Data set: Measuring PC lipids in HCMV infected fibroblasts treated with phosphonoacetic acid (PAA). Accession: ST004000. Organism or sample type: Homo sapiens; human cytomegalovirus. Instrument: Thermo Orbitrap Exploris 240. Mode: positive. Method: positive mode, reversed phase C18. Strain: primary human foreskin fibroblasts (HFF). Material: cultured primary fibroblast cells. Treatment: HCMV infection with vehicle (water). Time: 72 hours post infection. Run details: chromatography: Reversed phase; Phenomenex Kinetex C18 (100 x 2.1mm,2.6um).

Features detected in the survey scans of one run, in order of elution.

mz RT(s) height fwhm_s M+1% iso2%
934.6398 372 4.4e5 7 74 -
556.2548 372 3.1e5 21 - -
687.5587 372 2.2e5 5 - -
214.2165 372 1.8e5 42 - -
491.3925 372 1.1e5 5 - -
506.4202 373 4.3e5 37 37 -
441.2975 373 2.1e5 8 - -
356.9092 373 1.2e5 9 - -
419.3156 374 6.7e5 15 42 -
826.5436 374 6.2e5 6 53 -
821.5318 374 5.7e5 5 50 -
865.4962 374 5.4e5 6 55 -
520.4358 374 4.7e5 13 38 -
850.2513 374 3.0e5 4 - -
423.3259 374 3.0e5 22 - -
385.2740 374 2.3e5 5 - -
332.3311 374 1.4e5 6 - -
518.3831 374 1.2e5 13 - -
850.5435 374 1.2e5 4 - -
676.4912 375 8.3e5 12 55 -
831.4996 375 5.6e5 6 56 -
549.4873 375 4.6e5 9 44 -
809.5179 375 3.1e5 7 - -
853.4817 375 2.5e5 5 - -
859.4865 375 2.4e5 5 - -
1001.4719 375 2.0e5 4 - -
409.3102 375 1.7e5 11 - -
790.5592 376 9.2e5 10 62 20
795.5145 376 7.0e5 6 57 21
625.3813 376 5.2e5 6 - -
1040.6734 376 3.9e5 4 - -
817.4963 376 3.8e5 7 46 -
773.5321 376 3.2e5 10 60 -
337.2740 376 2.7e5 4 - -
698.4716 376 2.4e5 13 53 -
642.4079 376 2.4e5 6 - -
684.4551 376 2.2e5 13 - -
257.1875 376 1.8e5 37 - -
368.3798 376 1.7e5 17 - -
860.6081 376 1.4e5 4 - -
762.5647 376 1.1e5 13 - -
236.1725 376 6.9e4 6 - -
453.4779 377 4.0e5 15 34 -
1181.7518 377 2.7e5 4 50 -
664.4909 377 2.1e5 9 - -
717.5537 377 1.9e5 9 - -
468.4969 377 1.7e5 13 - -
544.4358 377 1.5e5 21 - -
906.2586 377 8.3e4 9 - -
201.2044 377 6.7e4 8 - -
814.5591 378 4.5e5 11 57 -
566.4178 378 1.7e5 5 - -
700.4913 378 1.7e5 8 - -
841.4968 378 1.4e5 6 - -
728.5083 378 1.3e5 10 - -
226.1995 378 1.2e5 12 - -
879.4971 379 7.0e5 5 45 -
835.5328 379 6.6e5 8 49 -
1170.7442 379 3.7e5 5 54 -
202.1802 379 2.3e5 44 - -
317.2409 379 2.2e5 35 - -
783.5145 379 2.0e5 6 - -
778.5586 379 2.0e5 7 - -
1015.4720 379 1.7e5 5 - -
279.0932 379 1.7e5 12 - -
873.4859 379 1.5e5 5 71 -
1039.8944 379 1.4e5 6 - -
755.5226 379 1.0e5 12 - -
900.5599 380 5.8e5 5 35 -
905.5139 380 3.3e5 6 49 -
864.5748 380 2.4e5 4 - -
761.5882 380 1.7e5 34 - -
623.5030 380 1.6e5 4 - -
801.5832 380 1.4e5 6 - -
424.3292 380 1.4e5 13 - -
743.4829 380 1.4e5 4 - -
482.4042 380 1.3e5 11 - -
497.3814 380 1.2e5 17 - -
746.5693 380 9.4e4 8 - -
248.0256 380 9.4e4 11 - -
694.5221 381 7.4e5 4 - -
599.5034 381 6.6e5 6 55 -
672.5407 381 5.8e5 4 - -
536.2197 381 3.7e5 4 52 -
738.5274 381 2.4e5 4 59 -
490.2320 381 2.4e5 4 - -
433.3311 381 1.5e5 16 - -
800.5801 381 1.5e5 14 - -
355.0700 381 1.5e5 5 - -
1062.6333 382 9.0e5 5 52 -
859.5316 382 5.5e5 6 53 -
903.4967 382 5.2e5 5 43 -
1182.6327 382 3.2e5 5 62 -
643.4115 382 1.6e5 9 - -
960.6544 382 1.3e5 4 - -
749.5321 383 8.2e5 5 36 -
712.4864 383 5.7e5 13 58 -
313.2736 383 5.0e5 4 - -
793.4967 383 3.5e5 5 68 -
833.4999 383 2.8e5 7 - -
850.6513 383 2.6e5 7 - -
626.3852 383 2.1e5 11 - -
731.5222 383 2.1e5 6 - -
1104.6188 383 1.9e5 4 - -
804.6104 383 1.3e5 13 - -
900.6005 384 2.5e5 4 - -
1039.6442 384 1.8e5 12 - -
534.4515 384 9.1e4 12 - -
816.5746 385 6.9e5 10 44 -
926.5755 385 6.2e5 5 48 -
845.5287 385 3.1e5 16 - -
803.5951 385 1.1e5 12 - -
636.4590 385 1.1e5 4 - -
962.6345 386 8.2e5 7 65 -
340.3573 386 6.8e5 7 22 -
690.5064 386 5.7e5 13 - -
840.5759 386 5.7e5 10 - -
764.5433 386 4.5e5 6 55 -
923.5018 386 3.6e5 5 37 -
463.4258 386 3.5e5 15 - -
769.4992 386 2.7e5 4 - -
1004.6819 386 2.4e5 4 62 -
608.4644 386 2.1e5 12 - -
364.3209 386 2.0e5 4 - -
714.5038 386 1.5e5 9 - -
761.2205 386 1.5e5 36 - -
536.1653 386 8.9e4 13 - -
986.6688 387 3.2e5 4 - -
1065.4873 387 2.2e5 4 - -
277.1796 387 1.0e5 13 - -
748.5483 388 2.3e5 9 - -
757.6288 388 1.7e5 4 - -
724.4888 388 1.6e5 13 - -
210.2046 388 1.4e5 28 - -
274.2740 388 1.4e5 13 - -
834.6218 389 9.1e5 5 48 17
698.5562 389 9.0e5 5 55 -
734.4965 389 6.7e5 15 49 -
862.6534 389 6.3e5 5 59 -
813.5026 389 5.5e5 5 42 -
848.6372 389 5.4e5 4 46 -
738.5641 389 4.3e5 6 31 -
836.4627 389 4.0e5 9 44 -
955.4859 389 3.5e5 7 51 -
756.4786 389 3.0e5 8 - -
841.5777 389 3.0e5 10 - -
832.2405 389 2.5e5 35 - -
833.2405 389 2.3e5 31 - -
799.6761 389 1.8e5 4 - -
871.5304 389 1.7e5 5 - -
1048.6749 390 6.4e5 5 78 -
760.5848 390 4.5e5 8 - -
859.5158 390 3.6e5 5 - -
634.4805 390 3.6e5 11 46 -
866.5752 390 3.4e5 6 - -
691.5099 390 3.0e5 11 - -
835.4860 390 1.8e5 7 - -
716.4622 390 1.8e5 11 - -
809.5158 390 1.7e5 14 - -
744.5532 390 1.5e5 10 - -
662.5117 390 1.2e5 13 - -
1026.6932 391 5.9e5 5 60 -
828.5602 391 2.7e5 4 - -
708.5543 391 2.6e5 6 - -
551.5028 391 2.4e5 4 - -
592.4569 391 1.2e5 20 - -
900.5806 392 5.3e5 5 - -
921.6980 392 4.3e5 4 53 -
662.4754 392 3.7e5 8 61 -
1020.5828 392 3.6e5 4 - -
963.7447 392 3.3e5 4 - -
890.5752 392 3.3e5 8 36 -
935.7138 392 2.3e5 4 - -
228.2321 392 1.6e5 24 - -
699.2559 392 1.3e5 11 - -
808.5123 393 3.1e5 16 - -
895.5289 393 2.1e5 6 - -
842.5884 393 2.1e5 10 - -
490.4617 393 1.6e5 5 - -
238.2529 393 1.5e5 6 - -
699.5394 393 1.5e5 5 - -
677.5596 394 7.5e5 7 - -
708.5352 394 5.0e5 4 - -
463.3781 394 2.6e5 4 - -
711.5408 395 7.8e5 8 - -
760.5124 395 5.4e5 12 35 -
686.5564 395 3.4e5 4 - -
365.3050 395 2.2e5 6 - -
881.5126 396 9.3e5 6 52 -
883.5305 396 8.4e5 6 50 -
823.5456 396 6.6e5 9 55 -
601.5190 396 5.1e5 13 58 -
506.4565 396 3.8e5 4 - -
875.5014 396 3.1e5 7 - -
938.6687 396 3.0e5 6 59 -
1017.4879 396 2.5e5 6 - -
902.6846 396 2.1e5 7 - -
520.4726 396 1.8e5 4 - -
782.4953 396 1.7e5 17 - -
846.5318 396 1.6e5 15 - -
741.5518 396 1.5e5 5 - -
563.4665 396 5.6e5 6 46 -
742.4781 396 4.3e5 11 - -
801.5640 396 4.1e5 6 49 -
860.6387 396 2.0e5 8 - -
650.5718 396 1.9e5 5 - -
430.3886 396 1.5e5 13 - -
664.5869 397 1.7e5 5 - -
716.5657 398 7.4e5 5 40 -
862.4788 398 6.9e5 10 44 -
734.5695 398 4.5e5 10 48 -
712.4905 398 3.2e5 9 - -
698.5562 398 2.8e5 4 - -
712.5445 398 2.7e5 7 - -
787.6037 398 1.1e5 12 - -
871.5696 399 3.1e5 5 - -
610.1839 399 2.0e5 14 - -
743.4810 399 1.9e5 8 - -
864.6406 400 2.2e5 5 - -
710.4730 400 1.9e5 6 - -
564.4258 400 1.8e5 8 - -
210.2045 400 1.2e5 8 - -
716.5226 401 9.0e5 18 - -
922.6374 401 4.6e5 6 48 -
865.6441 401 2.9e5 4 - -
923.5025 401 2.2e5 6 - -
710.6767 401 1.8e5 5 - -
550.4097 401 1.8e5 10 - -
964.6844 402 6.3e5 6 49 -
901.5180 402 4.9e5 7 - -
226.2529 402 4.3e5 4 - -
793.4959 402 3.4e5 4 - -
1043.5035 402 3.2e5 6 - -
950.6691 402 2.8e5 5 - -
310.2311 402 2.4e5 9 - -
581.5728 402 1.8e5 6 - -
928.5906 403 8.1e5 6 64 -
651.5347 403 2.9e5 5 - -
559.5173 403 2.7e5 7 - -
447.3467 403 2.2e5 14 - -
587.3093 403 1.7e5 6 - -
721.5854 404 5.2e5 5 - -
715.5739 404 3.8e5 5 - -
960.6537 404 3.5e5 5 - -
925.5186 405 7.0e5 5 - -
946.6375 405 6.5e5 3 - -
988.6852 405 6.4e5 5 58 -
688.4301 405 5.1e5 9 - -
888.4945 405 4.2e5 7 - -
974.6695 405 3.2e5 7 - -
738.5051 406 9.1e5 11 - -
1052.7082 406 7.1e5 4 - -
794.5903 406 4.0e5 8 - -
1433.1060 408 7.1e5 6 72 -
892.5922 408 5.5e5 6 - -
768.4933 408 5.2e5 12 - -
530.4410 408 3.7e5 11 - -
784.5833 408 3.2e5 7 - -
1077.3421 409 7.2e5 7 - -
739.5093 409 4.4e5 12 - -
664.5268 410 8.1e5 9 - -
776.5805 410 6.4e5 7 - -
793.5763 410 4.6e5 5 - -
715.5095 410 4.1e5 14 - -
786.5267 410 3.8e5 14 - -
760.5858 410 3.8e5 12 - -
751.5645 410 2.9e5 12 - -
793.5441 411 9.3e5 9 - -
787.5283 411 4.1e5 9 - -
209.2012 412 9.3e5 95 - -
764.5334 412 5.0e5 9 - -
806.4922 413 3.4e5 15 - -
810.5986 413 3.1e5 9 - -
491.4569 414 2.7e5 6 - -
237.1637 414 2.7e5 10 - -
734.4955 414 1.9e5 6 - -
611.6079 415 6.3e5 4 - -
766.5959 416 6.3e5 7 68 -
858.5259 416 5.2e5 10 64 -
802.5356 416 4.6e5 10 - -
586.5038 416 4.6e5 4 - -
888.4941 416 3.7e5 8 - -
685.2043 416 2.4e5 4 - -
894.6069 416 2.0e5 6 - -
744.4939 417 8.5e5 12 - -
834.5253 417 4.9e5 11 - -
436.3252 417 3.3e5 9 - -
702.5877 418 7.7e5 4 - -
724.5701 418 4.7e5 4 - -
710.5504 418 2.7e5 6 - -
714.5060 419 7.4e5 19 - -
813.4975 419 3.4e5 7 - -
856.5116 419 2.3e5 5 - -
810.5270 420 9.3e5 24 54 -
385.3466 420 3.3e5 4 - -
549.4875 420 3.0e5 5 - -
225.1962 421 4.9e5 10 - -
909.5444 422 5.1e5 4 - -
200.2009 422 3.8e5 14 - -
558.4855 424 7.9e5 4 - -
1463.0926 425 8.0e5 7 - -
833.6731 425 6.1e5 10 - -
655.5651 426 7.9e5 7 - -
828.5499 427 8.5e5 11 - -
678.5425 427 8.5e5 8 - -
1512.0982 429 6.2e5 4 - -
842.6271 431 9.5e5 8 - -
820.5245 433 8.8e5 11 - -
1548.1079 433 8.2e5 10 - -
826.6013 433 4.7e5 5 - -
859.6900 433 4.4e5 9 - -
1499.0886 434 7.1e5 5 - -
788.6162 434 6.6e5 5 - -
1501.1009 434 5.1e5 9 - -
820.5840 435 8.3e5 18 - -
843.6302 435 6.1e5 12 - -
1571.1014 435 4.3e5 7 - -
854.5670 436 4.9e5 6 - -
1532.0804 436 4.6e5 7 137 -
765.5240 437 6.4e5 6 - -
891.6797 437 6.1e5 10 - -
803.5421 438 7.4e5 17 - -
1566.1460 438 7.4e5 5 53 -
1504.1321 439 7.9e5 8 85 -
1128.7378 439 6.8e5 6 - -
752.5205 439 5.6e5 10 - -
696.4942 439 5.3e5 5 - -
235.1691 439 4.4e5 7 - -
730.5676 439 3.5e5 4 - -
414.2696 440 7.6e5 10 - -
361.2739 440 6.2e5 9 - -
846.5403 440 5.9e5 5 - -
600.5194 440 3.7e5 5 - -
558.4725 441 8.8e5 6 - -
1106.7566 441 6.7e5 7 - -
862.5571 441 5.1e5 8 - -
904.5280 441 5.0e5 8 - -
1564.1321 441 4.7e5 5 - -
828.5151 441 4.2e5 11 - -
835.5282 441 3.5e5 10 - -
254.2842 441 9.4e5 8 - -
828.5754 441 6.8e5 10 - -
822.5408 442 6.2e5 9 - -
934.6375 443 7.1e5 8 - -
1482.0848 443 6.0e5 4 - -
310.2311 443 3.5e5 10 - -
466.3796 444 5.8e5 11 - -
758.2213 444 5.1e5 10 - -
1154.7531 445 8.9e5 4 - -
237.1638 445 3.9e5 8 - -
864.6262 446 5.4e5 4 - -
685.4351 447 8.9e5 5 - -
779.5593 448 8.8e5 4 - -
296.2153 448 6.9e5 22 - -
828.6212 448 6.0e5 9 - -
740.5557 449 7.9e5 14 - -
824.6143 450 8.8e5 10 - -
848.6923 451 7.1e5 8 - -
642.4082 451 6.8e5 5 - -
1493.1360 453 8.3e5 10 - -
731.5801 455 8.8e5 10 - -
366.3730 457 8.1e5 194 - -
807.5706 460 6.6e5 15 - -
676.5279 460 8.9e5 9 - -
792.5632 460 6.1e5 4 - -
945.5608 461 7.6e5 10 - -
581.5725 462 8.9e5 4 - -
848.5572 462 4.9e5 10 - -
815.5625 462 4.0e5 8 - -
1462.1205 463 8.2e5 6 96 -
1486.1195 463 7.9e5 6 86 -
559.5173 463 6.5e5 4 - -
804.5477 463 6.0e5 10 - -
803.6635 464 7.7e5 5 - -
452.3642 464 7.1e5 852 - -
466.3794 464 5.6e5 8 - -
1485.1076 464 3.5e5 5 - -
798.6552 465 6.3e5 8 - -
1511.1231 465 6.3e5 7 - -
778.6205 465 5.3e5 10 - -
812.5461 466 8.3e5 8 - -
526.2924 466 6.2e5 4 - -
783.6075 467 6.4e5 13 - -
742.5377 467 5.3e5 5 - -
819.5175 467 3.4e5 7 - -
1279.9156 467 3.1e5 4 - -
820.5857 468 8.0e5 10 - -
1538.1463 468 6.1e5 9 70 -
285.2981 468 5.8e5 7 - -
790.5129 468 3.3e5 7 - -
858.5988 469 6.4e5 13 52 -
883.7713 469 2.9e5 5 - -
430.2435 470 5.2e5 13 - -
1536.1304 470 4.4e5 8 - -
796.5237 470 4.2e5 7 - -
772.5237 470 3.9e5 5 - -
704.5235 470 3.8e5 11 - -
1183.7877 470 3.4e5 7 - -
932.5593 470 3.3e5 5 - -
816.5505 471 8.2e5 5 - -
